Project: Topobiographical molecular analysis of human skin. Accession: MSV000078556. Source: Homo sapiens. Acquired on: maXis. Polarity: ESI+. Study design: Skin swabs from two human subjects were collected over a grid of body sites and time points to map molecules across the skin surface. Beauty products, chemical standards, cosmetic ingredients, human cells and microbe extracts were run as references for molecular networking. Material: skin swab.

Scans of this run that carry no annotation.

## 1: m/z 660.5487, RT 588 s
Large (> 50 %)	227.199, 283.261
Medium (15–50 %)	309.277, 281.248, 310.280, 255.229, 365.133, 269.245, 284.261, 645.562, 658.598, 577.489, 117.087
Small (≤ 15 %)	657.539

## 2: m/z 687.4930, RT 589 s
Large (> 50 %)	309.275
Medium (15–50 %)	684.626, 685.497, 255.230, 401.227
Small (≤ 15 %)	685.626, 310.280, 365.136, 684.519, 297.275, 283.262, 124.117, 273.272, 312.283

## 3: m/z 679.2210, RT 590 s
Large (> 50 %)	365.133
Medium (15–50 %)	337.102, 283.261, 366.140, 338.109
Small (≤ 15 %)	141.110, 676.603, 677.605, 677.560, 367.141, 261.108, 299.233, 663.452, 352.219

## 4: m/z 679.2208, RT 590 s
Large (> 50 %)	365.134, 337.103
Medium (15–50 %)	366.138
Small (≤ 15 %)	338.105, 676.606, 283.258, 339.107, 284.266, 163.075, 677.530, 677.612, 141.114, 675.516, 367.142

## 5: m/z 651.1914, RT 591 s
Large (> 50 %)	337.102
Medium (15–50 %)	338.105
Small (≤ 15 %)	255.232, 227.197, 283.264, 648.581, 648.517, 133.098, 309.282, 394.285, 567.216, 649.483, 112.084, 366.126

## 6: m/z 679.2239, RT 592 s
Large (> 50 %)	365.134, 337.103
Medium (15–50 %)	366.137
Small (≤ 15 %)	283.259, 676.607, 338.110, 677.516, 284.262, 677.598, 272.208, 356.790, 367.141, 157.096, 228.180

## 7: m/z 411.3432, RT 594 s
Large (> 50 %)	175.111, 177.161, 347.116, 396.415, 116.061, 122.103, 135.122, 135.071, 162.101, 327.264, 109.103
Medium (15–50 %)	134.119, 149.138, 203.175

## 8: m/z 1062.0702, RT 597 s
Large (> 50 %)	141.112
Medium (15–50 %)	112.086
Small (≤ 15 %)	261.154, 474.379, 512.769, 201.127, 240.062, 142.113, 329.704, 772.452, 990.436, 127.056, 232.890, 320.175

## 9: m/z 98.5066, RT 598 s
Large (> 50 %)	98.511
Medium (15–50 %)	89.506, 90.006
Small (≤ 15 %)	90.506, 91.502, 96.960, 94.541

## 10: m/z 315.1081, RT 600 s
Large (> 50 %)	149.052
Medium (15–50 %)	105.027, 177.082, 150.054
Small (≤ 15 %)	230.876, 178.085, 218.853, 246.849, 106.030, 235.939, 293.891, 295.187, 267.858, 274.034

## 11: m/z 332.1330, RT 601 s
Large (> 50 %)	149.052
Medium (15–50 %)	105.027
Small (≤ 15 %)	150.055, 151.057, 104.907, 181.942, 293.155, 230.882, 301.934, 147.114, 215.896, 163.081, 177.155, 238.870
